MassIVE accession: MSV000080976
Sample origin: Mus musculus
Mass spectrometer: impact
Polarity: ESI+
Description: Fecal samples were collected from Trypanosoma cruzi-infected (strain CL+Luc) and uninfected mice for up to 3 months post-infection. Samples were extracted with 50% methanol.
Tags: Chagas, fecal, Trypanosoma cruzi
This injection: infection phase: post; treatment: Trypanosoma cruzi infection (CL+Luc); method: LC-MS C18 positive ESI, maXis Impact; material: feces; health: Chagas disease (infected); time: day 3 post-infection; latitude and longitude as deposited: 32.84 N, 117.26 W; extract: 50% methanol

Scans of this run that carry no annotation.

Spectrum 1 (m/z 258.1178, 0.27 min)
<mz_values>125.0041 184.0770 104.1114 86.1009 98.9888 84.0843 166.0634 213.1281 147.0155 137.0486</mz_values>
<intensity_values>100.0 63.4 56.5 26.2 9.0 8.6 7.3 5.1 5.1 4.9</intensity_values>

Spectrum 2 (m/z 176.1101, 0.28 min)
<mz_values>70.0708 113.0747 130.1012 98.0649 116.0751 159.0800 71.0751 87.0493 158.0985 114.0620</mz_values>
<intensity_values>100.0 38.6 12.1 10.1 9.0 8.3 7.2 6.1 4.1 3.5</intensity_values>

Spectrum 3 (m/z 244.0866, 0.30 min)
<mz_values>162.9977 218.9875 190.9929 220.9848 84.0862 219.9878 164.9948 144.9870 172.9823 154.9742</mz_values>
<intensity_values>100.0 83.7 83.0 55.1 39.7 33.5 29.5 26.2 24.2 23.0</intensity_values>

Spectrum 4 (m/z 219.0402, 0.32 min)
<mz_values>147.0178 119.0230 129.0075 101.0130 162.9971 143.0233 137.0331 161.0328 190.9908 131.0234</mz_values>
<intensity_values>100.0 94.8 74.7 70.2 34.2 33.0 30.2 23.0 23.0 22.8</intensity_values>

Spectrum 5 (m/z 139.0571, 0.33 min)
<mz_values>93.0495 121.0433 95.0647 139.0539 119.0391 94.0538 137.0496 81.0494 66.0392 122.0461</mz_values>
<intensity_values>100.0 60.1 17.2 15.9 10.1 8.9 8.4 5.8 5.2 4.6</intensity_values>

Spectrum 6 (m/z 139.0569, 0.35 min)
<mz_values>93.0493 121.0443 95.0655 137.0505 139.0540 110.0392 119.0389 94.0530 96.0736 66.0395</mz_values>
<intensity_values>100.0 57.4 20.8 18.3 16.6 12.1 9.2 6.9 5.0 4.6</intensity_values>

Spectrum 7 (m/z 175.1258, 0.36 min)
<mz_values>70.0710 130.1014 113.0756 84.9655 131.0228 116.0764 98.0646 105.0073 175.1229 101.0127</mz_values>
<intensity_values>100.0 15.4 14.7 11.3 10.5 9.3 8.8 8.0 7.8 7.3</intensity_values>

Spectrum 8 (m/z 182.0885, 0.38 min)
<mz_values>91.0592 136.0796 119.0531 123.0486 95.0538 107.0536 105.0489 147.0474 118.0687 77.0444</mz_values>
<intensity_values>100.0 79.2 72.4 63.2 52.7 19.8 15.7 10.6 9.2 6.8</intensity_values>

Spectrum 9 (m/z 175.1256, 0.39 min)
<mz_values>70.0710 130.1014 113.0752 84.9641 116.0738 105.0061 98.0659 131.0201 86.9969 98.9812</mz_values>
<intensity_values>100.0 18.7 16.2 15.3 14.1 9.6 9.4 8.9 8.6 7.8</intensity_values>

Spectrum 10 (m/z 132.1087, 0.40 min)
<mz_values>86.1014 69.0760 84.0855 87.1050 84.9641 73.0687 70.0736</mz_values>
<intensity_values>100.0 16.4 13.9 9.1 3.7 3.7 3.6</intensity_values>

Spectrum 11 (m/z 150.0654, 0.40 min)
<mz_values>105.0076 86.9978 128.0234 84.0495 68.9883 61.0172 123.0177 110.0123 146.0341 133.0369</mz_values>
<intensity_values>100.0 96.6 67.0 61.5 45.3 44.2 40.3 30.3 30.3 27.7</intensity_values>

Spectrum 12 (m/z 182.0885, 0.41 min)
<mz_values>91.0590 136.0800 119.0535 123.0486 95.0542 107.0539 105.0491 118.0699 109.0690 92.0621</mz_values>
<intensity_values>100.0 66.2 60.8 51.8 42.5 17.1 12.6 6.4 6.3 5.0</intensity_values>

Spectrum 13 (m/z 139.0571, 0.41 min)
<mz_values>93.0495 121.0441 137.0495 119.0389 110.0394 95.0652 139.0532 66.0399 122.0484 94.0493</mz_values>
<intensity_values>100.0 54.8 23.5 16.3 16.3 12.8 11.7 4.7 4.7 4.3</intensity_values>

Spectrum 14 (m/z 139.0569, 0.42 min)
<mz_values>93.0497 121.0438 137.0495 119.0400 110.0395 95.0643 139.0541 122.0443 94.0490 66.0394</mz_values>
<intensity_values>100.0 65.9 49.5 21.4 20.3 16.9 16.7 6.5 6.1 3.5</intensity_values>

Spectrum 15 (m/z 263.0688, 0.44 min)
<mz_values>132.1067 86.1017 122.0753 147.0161 98.9803 173.0339 129.0074 190.9915 229.0441 161.0331</mz_values>
<intensity_values>100.0 95.0 42.4 27.8 25.0 24.3 17.9 17.8 17.1 16.8</intensity_values>

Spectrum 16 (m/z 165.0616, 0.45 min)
<mz_values>84.9650 95.0539 105.0494 91.0587 123.0487 119.0524 149.0487 138.9952 124.0534 77.0447</mz_values>
<intensity_values>100.0 72.4 56.6 42.3 32.7 19.3 17.9 14.8 14.1 13.0</intensity_values>

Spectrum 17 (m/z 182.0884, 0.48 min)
<mz_values>91.0590 136.0797 119.0535 123.0484 95.0540 107.0537 105.0487 118.0689 147.0485 137.0829</mz_values>
<intensity_values>100.0 64.5 60.0 47.8 45.1 21.4 13.8 8.1 7.4 5.1</intensity_values>

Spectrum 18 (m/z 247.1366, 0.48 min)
<mz_values>86.1013 84.0491 116.0751 72.0874 130.0535 129.0089 147.0174 161.0330 84.0858 148.0635</mz_values>
<intensity_values>100.0 40.7 38.8 36.2 23.9 23.7 22.1 20.5 20.0 19.8</intensity_values>

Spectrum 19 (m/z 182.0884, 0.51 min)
<mz_values>91.0591 136.0797 119.0532 123.0482 95.0539 107.0535 105.0492 118.0691 147.0479 92.0621</mz_values>
<intensity_values>100.0 76.0 65.5 50.4 44.3 19.1 12.9 10.4 7.6 6.6</intensity_values>

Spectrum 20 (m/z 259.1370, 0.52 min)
<mz_values>84.0860 86.1018 213.1275 195.1170 132.1054 130.0540 168.1036 142.0556 170.0824 84.0497</mz_values>
<intensity_values>100.0 73.5 58.5 56.4 39.9 30.1 20.5 18.8 18.5 12.7</intensity_values>

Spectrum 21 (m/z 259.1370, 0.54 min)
<mz_values>84.0861 195.1157 86.1016 213.1275 132.1060 130.0542 142.0538 170.0847 168.1066 125.0040</mz_values>
<intensity_values>100.0 48.5 46.2 34.8 23.3 17.6 17.4 16.4 15.6 9.7</intensity_values>

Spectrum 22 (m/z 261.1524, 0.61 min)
<mz_values>86.1016 132.1064 84.0859 130.0535 195.1160 213.1264 84.0489 168.1046 170.0846 142.0535</mz_values>
<intensity_values>100.0 67.4 51.9 17.0 16.4 15.3 9.4 8.9 7.5 6.5</intensity_values>

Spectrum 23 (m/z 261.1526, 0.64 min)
<mz_values>86.1017 84.0860 132.1060 130.0542 84.0499 213.1265 195.1165 170.0837 215.1401 168.1057</mz_values>
<intensity_values>100.0 63.1 52.6 21.6 17.8 16.4 14.0 9.0 8.9 6.4</intensity_values>

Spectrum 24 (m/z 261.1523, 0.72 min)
<mz_values>86.1016 84.0855 130.0537 148.0645 84.0489 195.1140 166.0760 213.1255 130.0901 102.0599</mz_values>
<intensity_values>100.0 60.1 19.2 18.6 13.1 12.1 11.8 11.0 10.7 9.8</intensity_values>

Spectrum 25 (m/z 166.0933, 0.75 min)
<mz_values>120.0850 103.0587 105.0495 121.0880 91.0600 93.0746 95.0540 79.0595 104.0614 77.0444</mz_values>
<intensity_values>100.0 74.7 12.6 6.4 6.4 5.9 5.3 4.6 4.1 3.3</intensity_values>

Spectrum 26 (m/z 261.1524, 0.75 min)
<mz_values>86.1017 84.0864 130.0543 148.0654 102.0600 130.0902 84.0487 166.0755 246.0914 213.1257</mz_values>
<intensity_values>100.0 33.8 21.0 19.3 12.8 10.9 10.4 8.2 7.4 6.6</intensity_values>

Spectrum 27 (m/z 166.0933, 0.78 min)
<mz_values>120.0851 103.0587 105.0490 93.0748 91.0587 121.0883 104.0620 95.0538 79.0597 77.0439</mz_values>
<intensity_values>100.0 73.7 10.6 6.7 6.2 5.6 4.5 4.3 4.2 4.1</intensity_values>

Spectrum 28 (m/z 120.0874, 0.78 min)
<mz_values>103.0590 105.0495 91.0594 77.0439 120.0842 95.0530 104.0617 118.0682 92.0620 93.0623</mz_values>
<intensity_values>100.0 61.4 35.1 28.7 21.9 20.8 13.0 6.7 6.5 5.5</intensity_values>

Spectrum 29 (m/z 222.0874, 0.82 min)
<mz_values>162.0593 134.0645 144.0479 84.0858 130.0894 85.0320 116.0545 132.0843 86.1014 138.0581</mz_values>
<intensity_values>100.0 23.5 22.9 17.6 17.5 14.5 14.0 11.9 9.1 8.6</intensity_values>

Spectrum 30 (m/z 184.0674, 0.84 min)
<mz_values>148.0435 166.0541 91.0585 97.9737 136.0787 113.9685 138.0586 120.0481 149.0452 123.0482</mz_values>
<intensity_values>100.0 17.9 15.3 8.9 8.7 7.9 6.5 6.3 6.2 6.0</intensity_values>

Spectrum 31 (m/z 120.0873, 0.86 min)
<mz_values>103.0585 105.0490 91.0590 95.0539 77.0439 104.0623 102.0511 120.0844 118.0689 106.0537</mz_values>
<intensity_values>100.0 69.2 51.2 34.0 21.0 15.4 13.2 13.1 6.8 4.2</intensity_values>

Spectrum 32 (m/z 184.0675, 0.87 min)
<mz_values>148.0431 166.0533 113.9682 97.9739 91.0582 120.0486 138.0577 95.0547 119.0540 123.0485</mz_values>
<intensity_values>100.0 20.4 10.7 9.4 9.3 8.9 8.2 6.5 6.1 5.5</intensity_values>

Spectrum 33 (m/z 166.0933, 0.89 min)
<mz_values>120.0851 103.0587 105.0492 91.0591 93.0748 121.0882 79.0596 77.0441 95.0539 104.0620</mz_values>
<intensity_values>100.0 75.6 12.3 7.3 6.2 5.4 5.0 4.6 4.3 4.2</intensity_values>

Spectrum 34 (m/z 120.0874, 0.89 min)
<mz_values>103.0589 105.0489 77.0438 91.0587 95.0541 120.0839 118.0675 104.0629 92.0625 102.0509</mz_values>
<intensity_values>100.0 63.7 31.7 29.1 25.0 18.2 11.7 9.2 7.0 6.4</intensity_values>

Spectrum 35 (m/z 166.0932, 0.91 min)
<mz_values>120.0852 103.0588 105.0492 91.0592 93.0745 121.0883 95.0539 104.0621 79.0593 77.0440</mz_values>
<intensity_values>100.0 76.0 11.6 7.7 6.2 5.6 4.4 4.3 4.2 4.0</intensity_values>

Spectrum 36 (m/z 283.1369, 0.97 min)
<mz_values>120.0849 136.0785 188.0735 146.0637 152.0597 123.0476 165.0576 263.9085 103.0583 121.0866</mz_values>
<intensity_values>100.0 30.0 24.2 21.6 18.7 17.7 17.4 13.8 12.5 11.7</intensity_values>

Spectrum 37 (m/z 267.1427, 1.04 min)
<mz_values>152.0607 120.0850 153.0456 166.0889 135.0343 110.0757 123.0473 86.1013 149.0121 121.0853</mz_values>
<intensity_values>100.0 93.2 18.3 16.3 11.1 7.2 6.5 6.1 4.5 4.5</intensity_values>

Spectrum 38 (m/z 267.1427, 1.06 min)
<mz_values>120.0847 152.0602 135.0344 153.0455 103.0600 121.0874 166.0889 110.0754 234.9500 150.0596</mz_values>
<intensity_values>100.0 66.4 13.4 13.1 10.2 9.4 8.4 7.9 6.6 6.3</intensity_values>

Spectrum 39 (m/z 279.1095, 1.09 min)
<mz_values>120.0848 235.1844 151.1266 247.0150 103.0587 219.1840 123.0964 263.9075 176.0859 136.0781</mz_values>
<intensity_values>100.0 19.5 14.4 9.0 7.6 7.3 7.0 6.0 5.9 5.0</intensity_values>

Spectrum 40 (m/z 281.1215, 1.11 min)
<mz_values>120.0853 235.1842 121.0876 151.1259 123.0967 103.0585 236.1868 136.0774 70.0723 182.0849</mz_values>
<intensity_values>100.0 22.2 13.4 12.0 9.5 8.5 6.7 5.8 5.5 5.5</intensity_values>

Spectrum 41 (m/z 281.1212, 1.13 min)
<mz_values>120.0847 235.1822 103.0585 247.0147 136.0812 121.0878 165.0579 146.0634 167.0094 263.9058</mz_values>
<intensity_values>100.0 18.1 12.1 10.7 8.0 8.0 6.1 5.0 4.3 4.0</intensity_values>

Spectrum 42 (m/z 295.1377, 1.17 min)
<mz_values>120.0851 206.1208 84.0859 107.0556 114.0701 130.0536 136.0798 207.1252 110.0748 121.0898</mz_values>
<intensity_values>100.0 19.5 11.7 10.9 9.6 8.9 8.8 8.2 7.7 6.4</intensity_values>

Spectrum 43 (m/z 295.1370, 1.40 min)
<mz_values>120.0849 103.0587 84.0850 206.1178 137.0274 247.0170 121.0843 147.1157 107.0519 148.0658</mz_values>
<intensity_values>100.0 10.8 10.1 9.5 7.8 7.7 5.3 4.7 4.3 3.8</intensity_values>

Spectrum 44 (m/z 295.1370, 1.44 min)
<mz_values>120.0850 206.1210 121.0880 103.0589 137.0266 247.0118 107.0533 84.0497 148.0627 276.9013</mz_values>
<intensity_values>100.0 14.8 10.7 9.2 6.3 6.0 4.7 4.6 4.4 4.2</intensity_values>

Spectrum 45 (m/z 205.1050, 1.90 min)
<mz_values>118.0689 146.0641 144.0843 132.0838 143.0770 142.0699 130.0700 115.0581 159.0944 170.0647</mz_values>
<intensity_values>100.0 92.3 48.9 44.9 41.5 34.1 22.2 20.0 19.1 18.3</intensity_values>

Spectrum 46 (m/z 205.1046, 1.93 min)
<mz_values>146.0636 118.0691 143.0768 144.0846 132.0852 142.0699 159.0954 170.0637 130.0696 115.0589</mz_values>
<intensity_values>100.0 74.0 43.4 41.5 29.2 19.0 15.6 15.1 14.6 13.5</intensity_values>

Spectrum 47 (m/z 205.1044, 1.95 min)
<mz_values>146.0639 118.0691 143.0768 144.0840 132.0847 142.0693 115.0582 130.0688 170.0634 188.0748</mz_values>
<intensity_values>100.0 92.2 49.4 47.7 29.1 21.8 18.3 17.2 14.8 14.4</intensity_values>

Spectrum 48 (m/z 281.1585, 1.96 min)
<mz_values>136.0797 116.0744 91.0592 72.0874 119.0534 137.0825 204.9489 263.9084 95.0539 110.0747</mz_values>
<intensity_values>100.0 21.2 13.4 12.6 12.6 9.6 9.1 8.4 8.3 7.0</intensity_values>

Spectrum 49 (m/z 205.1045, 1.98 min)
<mz_values>118.0692 146.0638 143.0764 144.0842 132.0848 142.0692 130.0691 170.0638 188.0749 115.0579</mz_values>
<intensity_values>100.0 95.3 47.1 41.9 32.8 23.1 18.5 17.4 16.8 16.2</intensity_values>

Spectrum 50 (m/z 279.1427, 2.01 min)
<mz_values>136.0793 116.0746 119.0536 91.0602 235.9577 147.0497 137.0838 185.9294 263.9085 84.0513</mz_values>
<intensity_values>100.0 24.6 13.4 11.5 11.5 5.7 5.4 5.2 5.1 5.0</intensity_values>

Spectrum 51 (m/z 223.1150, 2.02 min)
<mz_values>120.0848 103.0590 174.9884 166.0913 134.9460 179.0047 202.0218 176.9856</mz_values>
<intensity_values>100.0 15.2 12.9 6.3 6.2 5.9 5.7 4.7</intensity_values>

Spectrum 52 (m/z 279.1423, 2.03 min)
<mz_values>136.0797 116.0755 91.0591 119.0534 129.1073 213.9237 168.9306 236.9535 70.0712 84.0878</mz_values>
<intensity_values>100.0 26.6 20.1 18.4 9.4 9.1 9.0 8.8 7.9 7.3</intensity_values>

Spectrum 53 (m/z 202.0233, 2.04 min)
<mz_values>118.0697 146.0643 143.0771 144.0849 176.9846 132.0846 130.0695 158.9744 142.0697 115.0587</mz_values>
<intensity_values>100.0 93.7 54.4 41.5 39.8 30.5 29.3 22.9 18.9 18.6</intensity_values>

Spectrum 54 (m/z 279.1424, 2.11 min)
<mz_values>136.0798 119.0539 100.0807 91.0600 116.0760 118.0892 137.0846 248.9463 236.9516 70.0699</mz_values>
<intensity_values>100.0 22.0 19.9 16.9 16.2 8.6 7.9 7.9 7.9 6.9</intensity_values>

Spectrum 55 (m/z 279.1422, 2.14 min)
<mz_values>136.0796 116.0749 91.0600 119.0530 100.0812 118.0919 70.0701 137.0818 235.9541 234.9553</mz_values>
<intensity_values>100.0 21.7 20.1 16.5 12.0 10.7 10.0 9.5 7.5 5.8</intensity_values>

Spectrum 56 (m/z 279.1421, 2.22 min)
<mz_values>136.0798 100.0794 116.0751 118.0895 91.0590 119.0554 235.9553 137.0849 123.0854 70.0712</mz_values>
<intensity_values>100.0 34.1 31.1 28.9 22.2 19.7 11.1 8.6 8.3 7.4</intensity_values>

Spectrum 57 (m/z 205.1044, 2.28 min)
<mz_values>146.0640 118.0694 143.0768 144.0845 132.0851 142.0688 115.0583 130.0690 170.0638 159.0958</mz_values>
<intensity_values>100.0 97.9 45.1 44.6 29.1 22.4 20.0 18.6 18.2 16.8</intensity_values>

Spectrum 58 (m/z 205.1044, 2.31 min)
<mz_values>146.0641 118.0693 143.0766 144.0844 132.0850 142.0690 170.0637 130.0694 115.0586 159.0957</mz_values>
<intensity_values>100.0 93.9 43.1 42.7 31.3 21.5 19.4 17.7 16.1 15.7</intensity_values>

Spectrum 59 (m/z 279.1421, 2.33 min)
<mz_values>136.0797 116.0757 119.0536 100.0801 91.0585 118.0903 123.0833 120.0859 137.0834 70.0710</mz_values>
<intensity_values>100.0 22.7 20.6 19.8 15.1 13.9 9.9 9.6 7.6 5.8</intensity_values>

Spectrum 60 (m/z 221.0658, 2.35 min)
<mz_values>186.0930 185.0857 108.0719 107.0636 221.0618 120.0841 84.0847 159.0826 187.0951 204.0355</mz_values>
<intensity_values>100.0 75.4 51.2 25.9 15.6 12.6 7.3 5.5 5.5 5.1</intensity_values>

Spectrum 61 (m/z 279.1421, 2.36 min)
<mz_values>136.0800 116.0749 100.0802 119.0528 91.0589 118.0907 70.0706 123.0817 137.0827 120.0839</mz_values>
<intensity_values>100.0 25.0 22.9 22.2 19.5 15.1 10.0 8.7 8.4 7.0</intensity_values>

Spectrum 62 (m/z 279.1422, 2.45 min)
<mz_values>136.0799 116.0751 119.0544 91.0590 137.0819 123.0833 70.0710 100.0794 118.0914 120.0862</mz_values>
<intensity_values>100.0 29.1 18.2 17.9 7.0 5.6 5.1 4.4 4.3 3.3</intensity_values>

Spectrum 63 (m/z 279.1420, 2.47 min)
<mz_values>136.0797 116.0746 119.0534 91.0590 137.0827 70.0695 120.0845 123.0827 118.0701 84.0854</mz_values>
<intensity_values>100.0 28.8 18.0 17.5 5.8 4.7 3.3 2.9 2.8 2.5</intensity_values>

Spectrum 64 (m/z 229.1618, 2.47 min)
<mz_values>116.0746 86.1015 70.0725 72.0851 84.0856 110.0756 117.0775 130.0692 175.1267 130.0927</mz_values>
<intensity_values>100.0 89.2 33.1 17.9 13.3 13.2 9.1 8.0 7.8 6.8</intensity_values>

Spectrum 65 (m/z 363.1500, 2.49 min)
<mz_values>304.0959 278.1158 260.1044 86.0396 305.0977 150.0595 279.1367 110.0767 86.1006 176.0736</mz_values>
<intensity_values>100.0 45.3 30.6 14.2 13.6 7.7 6.7 6.4 6.3 6.2</intensity_values>

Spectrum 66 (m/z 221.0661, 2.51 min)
<mz_values>186.0931 108.0722 185.0863 107.0648 221.0624 159.0826 158.0721 187.0985 86.1021 169.0640</mz_values>
<intensity_values>100.0 70.3 62.6 26.1 15.3 7.3 6.4 6.3 5.7 5.7</intensity_values>

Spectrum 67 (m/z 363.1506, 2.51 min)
<mz_values>304.0951 278.1161 260.1051 305.0978 110.0769 86.0396 279.1190 130.0911 167.1108 136.0800</mz_values>
<intensity_values>100.0 54.6 24.0 10.8 9.0 8.9 6.5 6.1 5.7 5.5</intensity_values>

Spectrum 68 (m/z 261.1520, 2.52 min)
<mz_values>86.1024 84.0499 132.1052 198.1159 84.0873 136.0801 143.1218 120.0855 130.0888 130.0546</mz_values>
<intensity_values>100.0 79.5 37.3 30.9 30.5 24.6 24.0 21.4 15.7 15.2</intensity_values>

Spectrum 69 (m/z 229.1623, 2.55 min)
<mz_values>116.0749 86.1013 70.0711 69.0755 117.0785 72.0856 84.0869 229.1595 174.9892 110.0734</mz_values>
<intensity_values>100.0 67.3 28.7 8.4 5.1 3.5 2.1 1.7 1.6 1.5</intensity_values>

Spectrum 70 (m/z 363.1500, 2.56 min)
<mz_values>304.0948 278.1162 260.1057 86.0401 305.0971 232.1117 150.0579 176.0752 111.0595 261.1081</mz_values>
<intensity_values>100.0 35.9 34.4 17.1 13.8 7.3 6.5 6.5 5.1 4.9</intensity_values>

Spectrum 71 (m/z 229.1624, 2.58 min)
<mz_values>116.0753 86.1014 70.0710 69.0746 117.0779 84.0865 87.1060 110.0756 130.0907 72.0861</mz_values>
<intensity_values>100.0 66.3 29.3 5.8 3.1 2.8 2.2 2.0 1.9 1.9</intensity_values>

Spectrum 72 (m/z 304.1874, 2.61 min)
<mz_values>125.0638 100.0803 85.0340 86.1011 102.0952 143.0745 145.1018 132.1070 115.0792 227.0949</mz_values>
<intensity_values>100.0 71.7 62.6 48.0 40.4 38.8 33.6 26.7 23.9 22.3</intensity_values>

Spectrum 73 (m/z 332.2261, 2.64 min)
<mz_values>86.1019 130.0908 173.0958 185.1683 102.0588 159.0949 84.0507 155.0858 175.1090 72.0852</mz_values>
<intensity_values>100.0 67.8 48.0 36.8 35.6 32.8 27.6 27.5 22.8 19.8</intensity_values>

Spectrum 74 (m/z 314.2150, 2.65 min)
<mz_values>110.0756 314.2108 268.2055 156.0810 70.0709 169.1373 116.0739 269.2052 95.0641 129.1064</mz_values>
<intensity_values>100.0 48.0 30.1 26.1 13.7 10.5 9.3 8.0 7.9 6.1</intensity_values>

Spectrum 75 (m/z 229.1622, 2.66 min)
<mz_values>116.0750 86.1016 70.0709 72.0865 117.0771 123.0474 84.0861 149.0628 69.0754 163.0793</mz_values>
<intensity_values>100.0 64.4 31.0 21.9 3.4 3.0 2.7 2.6 2.5 1.8</intensity_values>

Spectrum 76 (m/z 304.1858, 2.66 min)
<mz_values>125.0638 85.0331 100.0809 143.0742 227.0954 145.1012 144.1055 115.0802 97.0692 86.1014</mz_values>
<intensity_values>100.0 63.7 36.6 36.5 32.6 27.2 23.0 21.9 20.9 12.3</intensity_values>

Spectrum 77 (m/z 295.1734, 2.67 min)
<mz_values>86.1016 136.0804 137.0638 165.0577 236.1320 130.0905 84.0847 129.1061 182.0882 147.1157</mz_values>
<intensity_values>100.0 67.8 55.2 23.7 21.6 17.8 15.4 13.2 12.8 12.1</intensity_values>

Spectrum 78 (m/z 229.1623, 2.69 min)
<mz_values>116.0748 86.1016 70.0710 72.0864 117.0777 149.0654 84.0860 132.1055 69.0755 123.0493</mz_values>
<intensity_values>100.0 49.0 30.3 23.5 3.8 3.4 2.4 2.1 2.0 2.0</intensity_values>

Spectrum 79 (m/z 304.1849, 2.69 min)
<mz_values>125.0640 85.0337 143.0739 227.0943 97.0691 115.0793 144.1062 245.1055 137.1112 100.0804</mz_values>
<intensity_values>100.0 69.1 36.0 28.8 23.4 22.7 21.0 14.4 13.2 12.4</intensity_values>

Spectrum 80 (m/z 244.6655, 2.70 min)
<mz_values>215.0836 230.1057 130.0901 182.0675 84.0859 217.0976 86.1016 84.0503 202.0757 72.0862</mz_values>
<intensity_values>100.0 97.6 92.8 89.7 78.0 70.0 57.3 54.9 51.5 40.1</intensity_values>

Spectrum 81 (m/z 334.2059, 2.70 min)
<mz_values>130.0901 175.1108 86.1014 132.1061 112.0795 157.1019 233.1517 102.0596 74.0656 136.0791</mz_values>
<intensity_values>100.0 31.5 24.9 19.0 18.3 17.0 16.0 12.6 11.3 10.8</intensity_values>

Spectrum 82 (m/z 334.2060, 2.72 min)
<mz_values>130.0906 175.1122 86.1011 136.0802 233.1517 112.0805 132.1056 74.0659 102.0595 157.1007</mz_values>
<intensity_values>100.0 37.0 35.2 20.9 20.7 19.2 18.0 17.9 14.5 14.2</intensity_values>

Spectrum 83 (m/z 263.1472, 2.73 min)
<mz_values>170.0637 137.0633 120.0851 142.0687 70.0705 188.0756 130.0910 110.0753 202.1460 171.0663</mz_values>
<intensity_values>100.0 60.5 32.4 28.3 24.3 23.4 17.1 15.8 14.8 14.8</intensity_values>

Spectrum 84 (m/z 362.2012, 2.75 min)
<mz_values>203.1058 86.1013 140.0745 132.1067 243.1370 197.1315 185.0946 158.0852 102.0589 84.0497</mz_values>
<intensity_values>100.0 64.4 57.9 31.8 24.0 22.4 21.3 21.1 19.4 18.9</intensity_values>

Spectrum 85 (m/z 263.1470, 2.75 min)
<mz_values>170.0637 142.0704 188.0737 137.0636 70.0715 84.0860 120.0841 136.0804 261.1327 86.1002</mz_values>
<intensity_values>100.0 41.1 27.7 27.2 23.4 22.0 21.2 17.4 15.1 13.5</intensity_values>

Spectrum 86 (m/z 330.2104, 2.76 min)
<mz_values>217.1220 86.1019 110.0760 282.1836 70.0703 116.0755 328.1899 130.0910 134.0654 124.0437</mz_values>
<intensity_values>100.0 69.7 56.3 41.1 28.6 24.0 23.0 19.3 16.9 16.8</intensity_values>

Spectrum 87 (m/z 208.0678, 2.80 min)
<mz_values>162.0588 144.0485 134.0639 116.0535 163.0620 148.0431 92.0541 145.0524 89.0427 106.0688</mz_values>
<intensity_values>100.0 24.8 15.4 12.3 6.4 6.1 2.0 1.5 1.3 1.1</intensity_values>

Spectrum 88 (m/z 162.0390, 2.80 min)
<mz_values>116.0534 144.0488 134.0648 89.0434 107.0541 117.0578 145.0528 106.0685 133.0546 105.0486</mz_values>
<intensity_values>100.0 66.7 37.3 34.3 16.1 10.0 7.8 6.4 6.3 5.9</intensity_values>

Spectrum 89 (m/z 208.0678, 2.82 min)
<mz_values>162.0590 144.0486 134.0642 116.0537 148.0433 163.0620 92.0547 145.0519 89.0434 106.0697</mz_values>
<intensity_values>100.0 26.6 17.3 13.7 8.0 5.8 2.3 1.9 1.3 1.2</intensity_values>

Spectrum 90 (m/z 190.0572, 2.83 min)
<mz_values>162.0592 144.0488 116.0536 134.0636 92.0544 148.0436 89.0437 107.0538 133.0558 163.0619</mz_values>
<intensity_values>100.0 53.7 52.0 31.6 14.0 12.7 8.0 5.3 4.8 4.8</intensity_values>

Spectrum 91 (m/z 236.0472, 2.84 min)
<mz_values>162.0585 144.0481 161.0519 134.0640 220.0292 202.0210 210.0480 192.0373 163.0620 228.0593</mz_values>
<intensity_values>100.0 15.7 11.8 9.6 9.0 8.5 8.0 6.9 6.6 6.5</intensity_values>

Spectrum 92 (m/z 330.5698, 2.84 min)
<mz_values>162.0590 282.0311 264.0204 238.0414 256.0526 220.0313 163.0626 202.0212 208.0643 246.0112</mz_values>
<intensity_values>100.0 39.2 17.9 12.8 12.6 10.3 10.2 8.1 7.6 6.7</intensity_values>

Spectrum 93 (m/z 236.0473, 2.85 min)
<mz_values>162.0591 144.0481 134.0646 210.0468 116.0545 220.0305 202.0199 163.0629 192.0368 161.0500</mz_values>
<intensity_values>100.0 27.5 17.3 17.2 14.9 12.0 10.8 9.4 9.3 8.7</intensity_values>

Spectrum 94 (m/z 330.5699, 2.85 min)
<mz_values>162.0588 282.0312 264.0211 256.0521 238.0417 220.0311 163.0621 210.0470 246.0107 202.0208</mz_values>
<intensity_values>100.0 37.9 17.9 13.9 13.3 9.3 8.6 7.8 7.5 7.4</intensity_values>

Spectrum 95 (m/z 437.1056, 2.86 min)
<mz_values>230.0456 162.0587 282.0309 231.0490 208.0634 264.0205 163.0620 190.0533 300.0415 246.0106</mz_values>
<intensity_values>100.0 34.8 19.4 12.3 9.3 8.4 5.0 4.2 3.2 3.1</intensity_values>

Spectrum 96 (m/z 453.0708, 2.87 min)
<mz_values>282.0316 264.0213 162.0585 246.0146 300.0410 256.0521 238.0408 283.0348 208.0626 190.0542</mz_values>
<intensity_values>100.0 42.3 39.6 16.2 12.7 12.2 11.7 11.2 9.4 7.6</intensity_values>

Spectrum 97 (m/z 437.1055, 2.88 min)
<mz_values>230.0457 162.0590 282.0311 231.0482 264.0209 208.0637 190.0533 163.0620 246.0099 300.0416</mz_values>
<intensity_values>100.0 34.3 18.7 12.5 7.5 6.2 5.0 4.8 3.3 2.9</intensity_values>

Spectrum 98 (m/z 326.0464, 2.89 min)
<mz_values>279.9988 233.0391 246.0479 261.0344 308.0297 295.0230 162.0586 264.0052 260.0278 232.0322</mz_values>
<intensity_values>100.0 77.7 68.6 67.8 54.3 52.7 47.7 31.2 26.6 25.9</intensity_values>

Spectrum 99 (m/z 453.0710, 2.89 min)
<mz_values>282.0311 264.0207 162.0592 245.1894 246.0118 256.0513 300.0421 238.0417 86.1028 283.0345</mz_values>
<intensity_values>100.0 41.7 39.5 23.4 23.2 15.9 15.6 14.6 11.1 10.2</intensity_values>

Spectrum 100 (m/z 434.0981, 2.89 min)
<mz_values>230.0455 162.0587 282.0314 208.0636 264.0214 190.0532 163.0618 300.0415 246.0097 231.0490</mz_values>
<intensity_values>100.0 57.8 30.1 13.1 11.6 9.0 6.3 5.6 5.0 4.8</intensity_values>

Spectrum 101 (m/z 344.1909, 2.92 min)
<mz_values>86.1021 162.0593 155.1205 110.0751 116.0746 70.0704 229.1572 200.1436 187.0443 300.0120</mz_values>
<intensity_values>100.0 46.2 42.4 32.5 32.2 28.2 27.6 26.1 25.8 24.7</intensity_values>

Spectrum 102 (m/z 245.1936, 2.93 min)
<mz_values>86.1017 162.0592 210.0464 220.0305 238.0408 123.1216 228.0569 144.0491 236.0272 202.0192</mz_values>
<intensity_values>100.0 79.3 17.9 13.6 13.4 13.3 10.6 9.5 8.4 7.8</intensity_values>

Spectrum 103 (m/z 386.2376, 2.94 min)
<mz_values>110.0758 340.2256 156.0808 341.2253 86.1026 342.2354 384.2135 95.0653 157.0831 111.0784</mz_values>
<intensity_values>100.0 77.2 52.6 12.2 8.7 8.5 8.3 7.8 7.0 6.4</intensity_values>

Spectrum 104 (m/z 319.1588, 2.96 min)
<mz_values>277.1324 259.1221 302.1284 231.0789 151.1266 284.1168 278.2246 278.1359 235.1835 233.1437</mz_values>
<intensity_values>100.0 38.7 38.3 31.6 20.3 17.1 12.9 11.1 10.1 9.9</intensity_values>

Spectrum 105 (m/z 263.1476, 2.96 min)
<mz_values>120.0852 177.0591 145.0324 116.0746 103.0583 123.1215 170.0642 121.0881 221.0589 117.0379</mz_values>
<intensity_values>100.0 23.0 20.3 19.1 13.3 10.9 6.8 6.7 6.6 6.5</intensity_values>

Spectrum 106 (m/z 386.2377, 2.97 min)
<mz_values>110.0753 156.0809 340.2238 120.0846 162.0589 86.1026 338.2089 384.2140 130.0896 136.0799</mz_values>
<intensity_values>100.0 46.0 42.6 27.6 27.1 24.7 23.5 23.3 20.3 19.2</intensity_values>

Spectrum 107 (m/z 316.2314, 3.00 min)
<mz_values>277.1321 231.0797 302.1270 259.1214 284.1175 86.1020 150.0590 173.1312 110.0754 72.0875</mz_values>
<intensity_values>100.0 33.4 32.8 32.1 15.5 10.6 8.3 7.6 7.6 7.2</intensity_values>

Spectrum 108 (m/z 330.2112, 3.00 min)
<mz_values>86.1018 116.0747 187.1467 120.0846 173.1332 185.1687 163.0477 70.0699 129.1074 142.1271</mz_values>
<intensity_values>100.0 77.2 72.6 50.4 42.5 36.5 26.5 24.8 19.9 19.7</intensity_values>

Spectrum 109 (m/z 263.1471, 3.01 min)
<mz_values>120.0852 116.0750 103.0588 121.0881 72.0862 70.0706 166.0892 177.0605 91.0598 117.0778</mz_values>
<intensity_values>100.0 21.6 10.5 8.1 6.6 6.2 2.4 2.1 1.8 1.7</intensity_values>

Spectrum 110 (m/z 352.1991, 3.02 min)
<mz_values>86.1015 136.0790 182.0855 165.0566 129.1072 110.0755 143.1217 201.1275 248.1410 193.1016</mz_values>
<intensity_values>100.0 79.9 53.1 46.0 41.3 33.2 33.2 28.0 27.3 25.1</intensity_values>

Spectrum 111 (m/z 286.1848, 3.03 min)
<mz_values>86.1017 143.1228 116.0751 214.1000 129.1055 159.0963 217.1067 120.0854 186.1068 84.0856</mz_values>
<intensity_values>100.0 84.6 71.1 67.7 30.8 25.3 24.9 24.5 24.4 24.3</intensity_values>

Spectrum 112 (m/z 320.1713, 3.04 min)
<mz_values>277.1315 259.1223 86.1016 231.0802 302.1274 159.1177 136.0799 278.1361 143.1226 150.0610</mz_values>
<intensity_values>100.0 48.1 48.0 37.6 34.5 33.0 29.6 25.2 25.0 24.8</intensity_values>

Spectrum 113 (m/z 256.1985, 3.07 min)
<mz_values>238.1836 220.1730 108.0850 239.1872 221.1762 96.0859 94.0694 124.1158 122.1011 198.1541</mz_values>
<intensity_values>100.0 63.6 8.4 7.2 5.9 5.2 4.7 4.3 3.7 3.4</intensity_values>

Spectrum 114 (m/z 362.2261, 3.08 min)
<mz_values>165.0952 239.1315 137.1004 95.0904 85.0338 139.0797 109.1059 155.1111 183.1065 144.1060</mz_values>
<intensity_values>100.0 88.6 73.3 64.8 48.8 34.2 26.3 26.3 26.1 24.7</intensity_values>

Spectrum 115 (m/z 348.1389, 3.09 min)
<mz_values>330.1212 132.0488 244.1107 248.1428 331.1246 86.1016 105.0618 130.0907 129.1072 187.1129</mz_values>
<intensity_values>100.0 55.1 36.0 19.5 17.9 14.7 11.6 11.2 10.1 10.0</intensity_values>

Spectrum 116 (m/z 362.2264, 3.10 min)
<mz_values>165.0949 239.1308 137.1001 95.0905 85.0337 139.0793 109.1053 155.1103 144.1061 183.1061</mz_values>
<intensity_values>100.0 81.7 72.0 68.5 57.4 36.7 27.6 26.1 25.1 23.1</intensity_values>

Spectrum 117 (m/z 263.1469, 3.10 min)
<mz_values>120.0851 116.0753 103.0596 121.0883 70.0704 93.0753 110.0756 190.0534 91.0591 84.0855</mz_values>
<intensity_values>100.0 25.1 12.6 7.1 4.8 2.4 2.0 1.8 1.7 1.5</intensity_values>

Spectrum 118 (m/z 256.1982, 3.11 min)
<mz_values>238.1829 220.1732 239.1857 108.0843 120.0844 221.1745 96.0846 110.0754 94.0709 132.0464</mz_values>
<intensity_values>100.0 66.4 11.6 7.1 6.6 6.4 5.3 4.8 4.2 4.0</intensity_values>
